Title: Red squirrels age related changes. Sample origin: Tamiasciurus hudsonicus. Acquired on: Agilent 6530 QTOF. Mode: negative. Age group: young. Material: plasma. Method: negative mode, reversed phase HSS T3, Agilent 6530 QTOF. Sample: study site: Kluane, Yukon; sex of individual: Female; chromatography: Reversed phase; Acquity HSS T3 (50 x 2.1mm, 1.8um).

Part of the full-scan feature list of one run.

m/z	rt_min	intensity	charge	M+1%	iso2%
130.087	1.62	7.0e4	1	8	1
263.044	1.62	8.7e3	1	15	38
162.839	1.64	1.0e4	-	-	-
129.060	1.72	7.4e4	-	-	-
119.036	1.73	2.7e4	1	7	-
371.121	1.82	9.7e3	1	20	4
325.032	1.86	1.2e4	1	15	-
267.074	1.87	5.1e5	1	12	2
535.156	1.87	1.5e5	1	24	5
303.050	1.87	8.4e4	1	12	33
557.137	1.87	3.2e4	1	24	7
335.061	1.87	2.6e4	1	14	-
365.041	1.87	1.0e4	1	15	-
825.217	1.87	1.0e4	1	35	11
119.036	2.02	2.5e4	1	8	-
145.050	2.14	1.0e4	1	10	-
119.036	2.16	2.1e4	-	-	-
207.077	2.24	1.8e4	1	13	6
115.040	2.35	7.1e4	1	6	-
293.054	2.52	9.7e3	-	-	-
232.058	2.56	2.2e4	1	14	2
164.071	2.56	1.9e5	1	10	1
351.132	2.56	9.4e3	1	28	-
188.986	2.57	1.7e5	1	7	5
117.055	2.59	4.7e4	1	7	-
131.035	2.60	8.0e3	1	5	-
144.066	2.62	1.3e4	-	-	-
136.991	2.89	1.3e4	-	-	-
117.056	3.08	2.0e4	1	7	-
144.103	3.08	1.6e4	1	10	-
172.991	3.12	1.2e4	1	10	-
218.103	3.38	6.5e4	1	11	2
185.043	3.58	9.8e3	1	7	-
117.056	3.61	1.8e5	1	5	-
212.002	3.66	1.7e4	-	-	-
145.050	3.67	1.5e5	1	7	-
203.083	3.68	3.4e5	1	13	42
407.172	3.68	8.3e4	1	26	88
239.059	3.68	2.5e4	1	14	78
429.154	3.68	2.4e4	1	27	91
411.162	3.68	1.6e4	1	23	-
263.037	3.68	9.9e3	-	-	-
261.041	3.70	1.3e4	-	-	-
271.070	3.71	1.6e4	1	16	44
181.050	3.92	5.0e4	1	10	2
254.081	3.96	3.8e4	1	13	33
218.104	3.96	2.9e4	1	13	-
156.066	4.03	9.4e3	-	-	-
285.062	4.10	5.0e4	1	13	3
190.054	4.17	8.8e3	-	-	-
197.043	4.46	1.1e4	-	-	-
129.056	4.48	2.2e5	1	7	-
131.071	4.72	4.1e4	1	7	1
242.996	4.73	1.6e4	1	11	-
129.056	4.88	3.5e5	1	7	1
197.043	4.88	1.5e4	-	-	-
178.051	4.92	1.0e5	1	11	1
160.842	4.93	8.6e3	-	-	-
137.037	5.47	3.2e4	1	9	1
205.025	5.47	1.7e4	1	10	-
194.996	5.47	1.2e4	1	7	-
297.065	5.47	9.6e3	1	20	-
297.063	5.47	1.1e4	1	18	-
131.071	5.67	2.6e4	1	8	-
192.067	5.77	7.2e4	1	11	1
212.979	5.77	4.6e4	1	5	1
168.989	5.77	3.0e4	-	-	-
159.066	5.87	8.9e3	1	9	-
165.019	5.90	6.9e4	1	9	2
131.071	6.32	2.9e4	1	8	-
231.077	6.44	2.0e4	1	18	-
361.129	6.49	2.4e4	1	21	5
131.071	6.55	2.8e4	1	9	-
249.088	6.60	9.9e3	1	12	-
165.055	6.66	1.8e4	1	9	-
345.134	6.74	2.5e4	1	22	4
165.055	7.23	1.2e4	1	11	-
172.098	7.33	3.8e4	1	9	1
112.986	7.48	1.5e4	-	-	-
345.134	7.55	7.6e4	1	21	4
219.123	7.57	8.5e3	-	-	-
165.032	7.65	1.2e4	1	11	-
145.043	7.80	8.2e3	1	12	-
206.082	7.88	1.6e4	1	15	3
143.071	7.90	7.7e4	1	7	1
295.082	8.00	3.3e4	1	17	3
245.093	8.10	2.0e4	1	17	4
137.024	8.39	1.6e4	1	9	-
173.082	8.45	2.9e4	1	10	-
403.094	8.61	1.2e4	1	25	35
507.974	8.63	1.5e4	-	-	-
381.111	8.65	1.3e5	1	21	33
818.139	8.65	9.3e3	1	42	24
691.278	8.66	2.2e6	1	44	12
345.135	8.66	1.5e6	1	21	3
713.259	8.66	2.1e5	1	41	10
691.505	8.66	1.6e5	-	-	-
693.508	8.66	1.4e4	-	-	-
239.144	8.66	9.9e3	1	19	-
816.141	8.68	1.3e4	1	49	-
505.975	8.68	1.5e4	-	-	-
413.122	8.70	3.8e4	1	25	4
311.093	8.81	1.2e4	1	24	4
236.093	8.90	1.0e4	1	13	-
347.151	9.07	2.3e5	1	21	3
695.308	9.07	3.5e4	1	44	13
383.127	9.07	3.0e4	1	21	34
415.138	9.07	1.9e4	1	23	5
717.289	9.07	9.3e3	1	46	13
405.109	9.07	8.5e3	1	27	30
145.087	9.90	1.0e4	-	-	-
179.035	10.67	3.4e4	1	10	3
473.146	10.71	1.1e4	1	28	7
359.134	10.86	8.5e3	1	17	6
349.106	10.87	9.4e3	1	18	32
425.146	10.93	1.7e4	1	24	-
187.097	10.95	1.4e5	1	10	1
209.079	10.95	1.3e4	1	10	-
159.102	11.92	1.1e4	1	10	-
155.071	12.16	1.1e4	1	10	-
413.182	12.45	1.2e4	1	24	5
201.113	13.17	8.6e3	1	15	-
385.186	13.18	1.0e4	1	27	10
159.102	13.29	1.9e4	1	10	-
395.163	13.59	1.1e4	1	23	32
397.179	14.03	4.7e4	1	21	32
407.208	14.04	7.8e4	1	23	7
225.074	14.15	1.1e4	1	11	-
157.087	14.16	1.0e5	1	8	-
359.172	14.30	1.1e4	1	19	4
411.185	14.37	1.4e4	1	25	12
514.285	14.48	8.4e3	1	38	13
667.334	14.66	8.6e3	1	36	13
429.213	14.67	1.2e4	1	28	7
451.198	14.69	1.3e4	1	25	7
451.198	14.83	1.3e4	1	26	-
467.192	14.98	1.3e4	1	23	7
215.129	15.09	1.3e4	1	12	-
229.144	15.21	9.3e3	1	13	-
453.214	15.50	6.1e4	1	25	5
253.144	15.93	1.5e4	1	17	4
413.201	16.01	1.8e4	1	25	11
242.176	16.01	1.0e4	1	17	-
307.061	16.04	6.9e4	1	21	3
185.118	16.06	7.7e4	1	11	1
511.256	16.19	1.1e4	1	38	-
491.302	16.36	9.9e3	1	33	-
455.229	16.51	5.1e4	1	28	6
239.129	16.75	1.6e4	1	15	-
329.233	16.95	1.5e4	1	20	4
343.177	17.01	5.1e4	1	18	4
359.171	17.43	2.0e4	1	21	-
309.170	17.47	1.0e4	1	22	-
187.133	17.50	6.7e4	1	12	2
194.082	17.54	5.1e4	1	12	2
293.175	17.58	1.4e4	1	20	4
287.222	17.63	1.0e4	1	20	-
541.337	18.03	1.5e4	1	32	9
333.207	18.31	1.0e4	1	23	-
582.272	18.54	2.6e4	1	32	12
514.286	18.57	8.3e5	1	29	9
435.204	18.59	4.2e5	1	23	4
871.413	18.59	2.9e4	1	54	15
471.179	18.59	2.0e4	1	25	35
503.190	18.59	1.8e4	1	28	5
972.476	18.59	1.2e4	1	52	24
541.339	19.08	3.0e4	1	31	8
531.310	19.08	9.5e3	1	31	35
416.301	19.39	1.1e4	1	28	6
437.219	19.43	1.1e5	1	24	4
315.196	19.47	1.1e4	1	25	5
333.207	19.49	1.6e4	1	23	-
335.222	19.59	1.1e4	1	25	5
525.344	19.68	1.2e5	1	31	7
515.315	19.68	3.3e4	1	32	34
333.207	19.68	1.0e4	1	25	-
243.196	19.78	8.1e3	1	20	-
411.202	19.82	1.3e4	1	24	6
375.203	19.89	1.5e4	1	21	-
277.180	19.98	9.8e3	1	24	-
347.207	20.02	1.3e4	1	21	-
525.345	20.03	7.5e5	1	32	6
515.316	20.03	1.5e5	1	30	35
995.661	20.03	4.6e4	1	62	53
566.277	20.18	8.9e3	1	34	-
498.291	20.20	1.6e5	1	27	9
277.145	20.23	1.7e4	1	16	-
311.223	20.25	1.2e4	1	21	-
385.224	20.42	8.1e4	1	21	4
405.113	20.42	1.0e4	1	33	-
221.154	20.44	1.6e4	1	18	-
397.224	20.53	5.9e4	1	24	5
378.207	20.53	8.4e3	-	-	-
407.280	20.59	2.9e4	1	28	5
453.286	20.59	8.5e3	1	32	-
335.223	20.68	8.1e3	1	21	-
293.211	20.71	1.8e4	1	20	-
373.223	20.80	1.1e4	1	21	-
344.223	20.86	2.4e4	1	24	3
315.254	20.88	2.6e4	1	23	-
